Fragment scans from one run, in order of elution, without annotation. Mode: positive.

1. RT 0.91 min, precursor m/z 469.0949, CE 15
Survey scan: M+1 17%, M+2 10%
strong (>30%): 196.8796 201.9304 212.8487 212.8548 469.0981
medium (5-30%): 110.0725 112.0757 143.0347 164.9339 175.0024 175.1462 198.8841 202.8854 212.1211 214.8472 234.8273 307.0287 320.9882 372.0936 375.1992 385.0379 415.1531

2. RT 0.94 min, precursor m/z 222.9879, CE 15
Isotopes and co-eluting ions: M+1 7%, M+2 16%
strong (>30%): 105.0448 126.0378 134.9852 136.0638 143.9397 159.0474 163.1334 165.1044 177.1049 188.0933 210.9728 219.1405

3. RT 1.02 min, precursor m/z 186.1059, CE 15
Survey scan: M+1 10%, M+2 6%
strong (>30%): 127.0322
medium (5-30%): 100.0220 129.0268 186.1059
weak (<5%): 109.0396 110.0842 111.0540 123.0739 123.0886 127.0112 129.1367 130.0501 158.0734 182.8151

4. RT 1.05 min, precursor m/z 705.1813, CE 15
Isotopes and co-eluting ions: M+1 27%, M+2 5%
strong (>30%): 705.1815
weak (<5%): 136.0637 255.2825 267.9984 321.2236 365.0931 365.1039 438.9081 449.4643 483.1119 527.1469 550.5081

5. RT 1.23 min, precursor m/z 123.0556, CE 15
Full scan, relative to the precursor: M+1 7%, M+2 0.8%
strong (>30%): 123.0557
medium (5-30%): 101.7959 107.0325 109.0420

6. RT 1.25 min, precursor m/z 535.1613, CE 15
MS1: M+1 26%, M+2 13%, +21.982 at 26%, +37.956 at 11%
strong (>30%): 127.0332 491.1718
medium (5-30%): 125.0164 130.0515 136.0631 159.0060 184.0889 185.0951 185.1004 186.1059 218.0784 231.0415 238.0650 256.0695 256.0791 289.0462 362.1288 362.1359 392.0288 492.1723 492.1828 493.1659

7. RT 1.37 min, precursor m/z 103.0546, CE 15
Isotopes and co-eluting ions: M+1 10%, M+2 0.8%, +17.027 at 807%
strong (>30%): 103.0531
medium (5-30%): 101.0374

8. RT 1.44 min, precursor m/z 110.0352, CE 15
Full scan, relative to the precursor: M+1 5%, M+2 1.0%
strong (>30%): 100.6571 110.0333

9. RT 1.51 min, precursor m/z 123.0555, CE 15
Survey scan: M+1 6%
strong (>30%): 123.0558
weak (<5%): 105.0452 105.0632 106.0260 106.0325 107.0336

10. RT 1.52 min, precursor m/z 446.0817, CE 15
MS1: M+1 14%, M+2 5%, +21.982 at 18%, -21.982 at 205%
strong (>30%): 251.0580 317.0388 401.0579 446.0842
medium (5-30%): 136.0627 160.0444 200.9326 216.9934 221.0515 224.0997 242.0100 250.0950 251.0652 256.9795 262.0236 278.0747 279.0604 286.0341 296.0848 318.0375 344.0414 347.0188

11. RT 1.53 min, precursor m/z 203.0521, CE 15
strong (>30%): 102.0919 112.1140
medium (5-30%): 108.0819 114.9471 121.0789 123.1183 126.0262 128.1044 129.1377 156.0741 157.0747 157.9761 158.0293 158.1293 161.0844 164.9834

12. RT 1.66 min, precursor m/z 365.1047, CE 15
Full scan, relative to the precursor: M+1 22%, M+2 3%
strong (>30%): 365.1044
medium (5-30%): 112.1125 122.0993 125.0175 134.9943 135.0289 137.0475 142.0318 143.0326 152.0545 152.0587 205.0613 207.0215 241.1521 358.8337
weak (<5%): 136.0626 154.9808 166.0383 195.1134 204.1323 206.9506 264.9917

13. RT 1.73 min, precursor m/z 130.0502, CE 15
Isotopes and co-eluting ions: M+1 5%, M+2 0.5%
strong (>30%): 130.0651

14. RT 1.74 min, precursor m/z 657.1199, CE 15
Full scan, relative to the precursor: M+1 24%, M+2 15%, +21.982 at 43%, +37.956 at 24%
strong (>30%): 657.1202
medium (5-30%): 174.0141 189.0244 205.9851 217.0562 220.9963 223.0119 225.0236 254.9843 273.0437 300.0562 301.0416 318.0655 332.0265 350.0380 351.0444 352.0527 384.0254 399.0355 528.0776 529.0786 639.1071

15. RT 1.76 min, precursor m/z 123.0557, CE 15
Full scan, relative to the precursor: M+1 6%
strong (>30%): 123.0551
weak (<5%): 101.0080 104.0462 105.0452 106.0283 110.0777 114.0812 114.1073 116.8469 116.9833 120.1258 121.1492

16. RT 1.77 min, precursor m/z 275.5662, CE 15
strong (>30%): 201.0468
medium (5-30%): 108.0457 112.0206 140.0132 142.0317 156.0650 183.0339 233.0607
weak (<5%): 110.0589 113.0259 114.0386 114.0572 128.0647 131.9951 133.0215 142.0523 153.0678 154.0775 154.0843 177.0343 214.1075 243.0392

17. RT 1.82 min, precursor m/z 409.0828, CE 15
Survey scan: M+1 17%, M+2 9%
strong (>30%): 185.0374 231.0432
medium (5-30%): 107.0597 139.0326 153.0681 186.0404 199.0718 232.0472 233.0446
weak (<5%): 109.0765 113.0174 129.0643 155.0815 181.0648 232.0401

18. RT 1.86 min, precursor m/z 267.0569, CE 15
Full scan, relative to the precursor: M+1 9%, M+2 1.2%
strong (>30%): 122.0703 123.0796 136.0611 139.0326 142.0536 153.0690 209.1416 231.0413
medium (5-30%): 107.0593 109.0752 122.0745 124.0892 185.0359 185.0437 186.0393 186.2115 199.0684 199.0743 208.8513 217.9908 239.1356 239.1546

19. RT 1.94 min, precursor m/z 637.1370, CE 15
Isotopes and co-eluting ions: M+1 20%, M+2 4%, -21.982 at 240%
strong (>30%): 379.0518 507.0998 508.0950 637.1380
medium (5-30%): 177.0647 233.0029 234.9986 251.0643 278.0742 279.0568 279.0777 296.0852 319.0185 362.0439 363.0469 364.0352 364.0445 377.0509 377.0594 378.0573 506.0949 509.0905

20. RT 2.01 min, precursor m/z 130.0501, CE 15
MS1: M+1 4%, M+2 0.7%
strong (>30%): 115.0527

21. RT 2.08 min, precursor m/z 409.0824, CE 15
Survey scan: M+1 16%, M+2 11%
strong (>30%): 185.0381 231.0431
medium (5-30%): 139.0320 199.0699 232.0457 233.0434
weak (<5%): 107.0606 109.0756 111.0020 138.9948 153.0660 155.0830 159.0228 187.0340

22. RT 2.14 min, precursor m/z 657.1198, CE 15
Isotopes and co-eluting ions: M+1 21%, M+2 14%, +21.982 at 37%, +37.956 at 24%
strong (>30%): 189.0247 528.0767 657.1197
medium (5-30%): 120.0018 174.0140 220.9948 223.0107 225.0273 254.9838 300.0545 301.0408 318.0673 332.0282 350.0381 352.0481 384.0242 399.0335 529.0799 639.1088
weak (<5%): 217.0583 300.0623 335.0269

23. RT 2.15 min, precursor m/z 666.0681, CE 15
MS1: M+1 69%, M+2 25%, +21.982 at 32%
strong (>30%): 146.9432 182.0142 189.9850 195.9745 198.9758 228.0020 231.0381 231.0444 243.0160 252.9950 260.9854 283.0238 288.0633 289.0190 292.9540 298.9979 299.9887 317.0133 359.9957 360.9972 362.0075 393.9829

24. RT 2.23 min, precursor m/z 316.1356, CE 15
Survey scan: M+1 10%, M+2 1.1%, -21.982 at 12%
strong (>30%): 316.1332
medium (5-30%): 110.0241 114.0241 136.9322 139.0311 142.9254 152.0713 163.0041 173.0713 185.0374 187.0520 187.1267 196.0948 201.0594 202.0685 206.8266 207.0870 218.1135 231.0434 233.0395 234.2932 310.1606

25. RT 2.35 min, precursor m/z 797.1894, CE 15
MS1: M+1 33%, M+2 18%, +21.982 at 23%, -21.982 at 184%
strong (>30%): 797.1907
medium (5-30%): 233.0022 296.0840 299.0123 317.0225 362.0385 362.0470 377.0544 443.0569 443.0649 506.0928 506.1052 524.0954 635.1343 668.1468 779.1630
weak (<5%): 279.0562 296.0721 444.0648 572.1091 636.1440 717.1726

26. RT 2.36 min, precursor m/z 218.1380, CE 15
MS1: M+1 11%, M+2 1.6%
strong (>30%): 130.0663 144.1003 144.1047 148.9121 149.9186 154.9289 177.9252 199.9773
medium (5-30%): 108.0426 110.0723 113.0440 113.9641 129.0636 131.9493 135.8926 138.0180 158.9851 191.0924 199.0989 201.0405 204.0844 212.1378

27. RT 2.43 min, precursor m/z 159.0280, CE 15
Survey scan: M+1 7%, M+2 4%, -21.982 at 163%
strong (>30%): 103.0389 114.0464 115.0538 117.0568 130.0637 132.0824 134.0563 142.0634 143.0708 143.0751 144.0424
medium (5-30%): 116.9624 131.0710 146.0331

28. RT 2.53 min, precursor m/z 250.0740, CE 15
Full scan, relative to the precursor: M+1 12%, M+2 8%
strong (>30%): 136.0632
medium (5-30%): 106.0669 109.9588 119.0375 134.0216 134.0298 137.0665 138.9689 144.0524 149.9077 166.9942 178.0389 178.0973 189.9762 190.9926 191.9761 192.9883 194.1315 195.1066 195.2467 219.7740 220.0667

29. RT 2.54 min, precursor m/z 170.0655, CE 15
strong (>30%): 119.0358 136.0622
weak (<5%): 137.0621 137.0670

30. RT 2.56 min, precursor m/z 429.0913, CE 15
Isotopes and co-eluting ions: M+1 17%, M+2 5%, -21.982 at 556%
strong (>30%): 429.0921
medium (5-30%): 119.0347 136.0624 180.0065 180.0256 294.0336 294.0400 295.0400
weak (<5%): 120.0380 153.0658 167.0289 177.9953 181.0068 191.0180 207.0218 207.9674 208.9286 210.9966 229.1339 236.0626 266.9418 321.1550

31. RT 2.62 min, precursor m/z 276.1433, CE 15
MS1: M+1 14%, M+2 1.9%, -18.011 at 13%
strong (>30%): 201.0468
medium (5-30%): 128.0624 171.0337 173.0516 202.0494 230.1377
weak (<5%): 110.0602 115.0395 129.8801 133.0517 135.0847 144.1021 144.1075 153.0740 161.0654 170.9157 183.0338 190.8486 210.1105 212.1296 237.0010 245.1909

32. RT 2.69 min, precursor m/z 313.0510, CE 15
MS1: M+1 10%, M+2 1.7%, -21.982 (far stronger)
strong (>30%): 181.0094
weak (<5%): 124.9896 130.0511 130.1036 137.0468 144.0472 157.1080 168.0572 177.9515 179.0831 182.0096 190.9615 197.0935 208.9743 222.0703 236.1168 238.0965 251.0940 252.9590 255.1432 295.1093 298.1137

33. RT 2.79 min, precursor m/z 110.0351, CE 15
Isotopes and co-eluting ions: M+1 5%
strong (>30%): 110.0351

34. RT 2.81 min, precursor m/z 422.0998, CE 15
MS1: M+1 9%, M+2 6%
strong (>30%): 137.0464 174.9932 311.0301
medium (5-30%): 193.0035 312.0333
weak (<5%): 119.0344 138.0488 156.0188 175.9970 191.9731 256.0017 312.0267 312.0409

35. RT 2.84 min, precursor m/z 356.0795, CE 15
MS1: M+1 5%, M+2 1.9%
strong (>30%): 137.0479 174.9925 207.9674 311.0288
medium (5-30%): 104.9762 119.0355 131.0476 164.9623 175.9936 178.9845 182.9774 190.9614 191.9689 191.9759 193.0011 208.9711 211.1077 220.9983 225.9758 273.0824 290.0756 312.0305

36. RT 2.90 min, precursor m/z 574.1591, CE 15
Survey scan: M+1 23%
strong (>30%): 174.0390 306.0795
medium (5-30%): 159.0283 175.0408 291.0680 307.0435 307.0833
weak (<5%): 137.0454 174.9958 176.0486 308.0466 311.0267

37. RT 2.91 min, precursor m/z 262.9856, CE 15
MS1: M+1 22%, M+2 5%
strong (>30%): 137.0459 190.9664 192.9818
medium (5-30%): 110.0354 119.0328 120.0786 120.9471 126.9502 138.0505 144.1005 160.9564 163.9765 169.0609 171.0754 174.9919 174.9985 183.9769 191.9754 193.9811 208.9750 209.9761 262.9867

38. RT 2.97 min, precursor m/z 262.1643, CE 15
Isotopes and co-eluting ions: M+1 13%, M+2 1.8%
strong (>30%): 137.0453 192.9808 262.1662
medium (5-30%): 136.0585 136.9314 137.0801 137.1698 144.1038 145.0486 146.1033 158.0277 158.0841 174.9925 190.9637 191.9744 191.9843 193.9855 203.8172 208.9727 215.1370 215.1440 235.1044

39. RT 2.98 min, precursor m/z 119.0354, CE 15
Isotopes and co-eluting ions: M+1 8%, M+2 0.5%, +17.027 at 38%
strong (>30%): 103.0552
weak (<5%): 104.0473 104.0540

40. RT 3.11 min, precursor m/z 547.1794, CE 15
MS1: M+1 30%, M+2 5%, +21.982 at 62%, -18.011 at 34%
strong (>30%): 136.0618 146.0257 250.0723 278.0656 278.0731
medium (5-30%): 112.0498 134.0273 136.0253 145.0524 146.0315 147.0318 158.0514 162.0219 212.0390 214.0522 234.0784 242.0443 260.0557 291.0619 418.9099 528.7543 529.1708

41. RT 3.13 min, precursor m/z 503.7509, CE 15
strong (>30%): 110.0723 140.0814 158.0889 175.0896 190.9654 205.1337 210.0464 210.0502 225.0696 250.9896 273.0477 273.9014 274.0823 295.8456 299.1682 320.0921 325.1365 380.2416 383.1838 400.8990 435.6720 437.9901

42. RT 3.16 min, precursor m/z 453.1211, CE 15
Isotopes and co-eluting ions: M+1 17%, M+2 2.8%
strong (>30%): 159.0278 453.1209
medium (5-30%): 160.0295 317.0821
weak (<5%): 318.0880

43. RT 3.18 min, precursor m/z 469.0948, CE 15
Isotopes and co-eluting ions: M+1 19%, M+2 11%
strong (>30%): 469.0929
medium (5-30%): 175.0000 204.0324
weak (<5%): 136.0650 136.0813 174.0066 175.1187 176.0000 185.0798 192.0679 193.9723 195.1087 229.0268 249.0834 297.0257 308.1394 308.1523 314.0669 358.1725 370.1239 410.7472 431.2502

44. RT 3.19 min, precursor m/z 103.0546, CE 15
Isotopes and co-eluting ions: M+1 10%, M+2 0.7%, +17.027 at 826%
strong (>30%): 102.0432 102.0473 103.0546 103.1575

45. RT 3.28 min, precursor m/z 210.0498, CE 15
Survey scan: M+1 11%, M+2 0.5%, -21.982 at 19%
strong (>30%): 105.0333 107.0851 132.9056 137.0007 143.0704 149.9053 151.1250 151.8960 152.9012 152.9058 153.1050 154.0652 165.0990 166.0692 167.9160 190.8778 190.9683 192.0494
medium (5-30%): 104.9579 110.0700 134.8997 151.9026

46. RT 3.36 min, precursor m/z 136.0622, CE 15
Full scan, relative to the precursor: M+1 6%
strong (>30%): 119.0358 136.0620
medium (5-30%): 120.0389
weak (<5%): 109.0489 110.0334 110.0389 112.0487 120.0332

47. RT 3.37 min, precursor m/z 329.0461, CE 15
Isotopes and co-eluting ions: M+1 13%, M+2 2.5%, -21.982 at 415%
strong (>30%): 175.1198 197.0027 197.0073
medium (5-30%): 103.0554 112.0887 119.0052 121.0668 124.0889 130.0512 141.1035 169.1355 182.0860 183.9642 185.1097 188.0670 192.1030 228.8350 229.8743 244.1287 254.1584 270.8409 329.0446

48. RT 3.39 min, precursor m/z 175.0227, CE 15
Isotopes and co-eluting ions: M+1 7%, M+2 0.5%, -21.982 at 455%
strong (>30%): 119.0477 128.0502 131.0475 132.0829 134.0678 135.0927 136.0849 136.9035 148.0635 149.0617 159.1040

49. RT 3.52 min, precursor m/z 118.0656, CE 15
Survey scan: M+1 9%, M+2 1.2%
strong (>30%): 103.0539 104.0558 118.0677
medium (5-30%): 118.0637

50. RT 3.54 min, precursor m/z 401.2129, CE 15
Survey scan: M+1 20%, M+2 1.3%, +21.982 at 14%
strong (>30%): 110.0724 129.9308 137.0673 153.1478 155.0017 193.0645 198.0272 202.0150 203.0065 227.0545 297.0619 300.7990 317.0987 318.0937 322.1572 330.1210 401.2148
medium (5-30%): 123.0539 166.0957 172.9582 215.9971 240.0934

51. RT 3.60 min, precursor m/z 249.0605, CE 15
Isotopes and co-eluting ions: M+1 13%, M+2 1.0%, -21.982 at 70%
strong (>30%): 136.0618
medium (5-30%): 119.0359 132.9039 162.0770
weak (<5%): 120.0369 135.0665 137.0632 149.9058 150.9129 188.0588

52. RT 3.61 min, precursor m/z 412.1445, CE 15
strong (>30%): 136.0620
medium (5-30%): 119.0373 126.1031 137.0675 204.0325 232.0799 412.1433
weak (<5%): 115.0879 119.0322 138.0680 154.0999 172.1079 182.0954 183.1249 206.1327 213.1274 221.0994 232.0858 262.1595 294.1501 371.6552 396.2304

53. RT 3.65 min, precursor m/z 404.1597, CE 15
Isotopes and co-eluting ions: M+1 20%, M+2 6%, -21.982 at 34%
strong (>30%): 164.0017 207.0793 317.0920
medium (5-30%): 148.0068 149.0135 165.0088 175.0728 191.9966 192.0570 271.0877 301.0983 318.0954 404.1591
weak (<5%): 176.0810 192.9997 208.0812 251.0710 299.0812 302.1016 319.0845 319.0940 345.0872

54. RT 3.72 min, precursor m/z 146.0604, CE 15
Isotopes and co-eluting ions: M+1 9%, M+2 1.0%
strong (>30%): 118.0642
medium (5-30%): 104.0508 117.0563 117.0610 117.0667 128.0600 130.9675 131.0625 134.0468

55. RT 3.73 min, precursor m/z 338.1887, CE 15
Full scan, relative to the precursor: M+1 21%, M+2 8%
strong (>30%): 126.0257 185.0984
medium (5-30%): 125.0176 127.0335 186.0993
weak (<5%): 112.0849 127.0248 128.0219 157.0665 158.0829 170.0757 186.1033 187.0946 202.8868 211.1107 226.1563 295.9983

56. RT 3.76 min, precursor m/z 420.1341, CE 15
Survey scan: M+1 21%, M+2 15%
strong (>30%): 126.1038 128.9213 129.1023 136.0767 183.1230 192.0292 223.0509 223.0568 235.1182 276.0990 288.9595 306.2276 308.1400 314.6609 316.6640 321.6988 333.0713 333.0811 334.1265 353.6730 379.2040 408.2196

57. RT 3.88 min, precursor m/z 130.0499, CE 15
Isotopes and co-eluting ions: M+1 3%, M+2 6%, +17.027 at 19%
strong (>30%): 129.0431

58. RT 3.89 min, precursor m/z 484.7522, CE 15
strong (>30%): 115.0834 115.0880 129.1020 130.0493 136.0597 138.0527 157.0308 177.0333 197.1017 216.8653 274.0547 298.1183 372.6931 418.0135 421.8279 436.7149 476.2451 476.7343 476.7470 484.7546
medium (5-30%): 203.1712 371.1883

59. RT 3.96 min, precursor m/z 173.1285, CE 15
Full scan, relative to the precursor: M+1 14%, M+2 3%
strong (>30%): 109.0383 110.0952 114.0353 116.9335 121.0490 127.1218 131.0310 138.9492 148.0591 161.0837

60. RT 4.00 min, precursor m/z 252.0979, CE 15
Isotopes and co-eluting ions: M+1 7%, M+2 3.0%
strong (>30%): 136.0619 137.0648
medium (5-30%): 119.0354 120.0405
weak (<5%): 120.0330 138.0696

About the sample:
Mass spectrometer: Waters SYNAPT G2-S
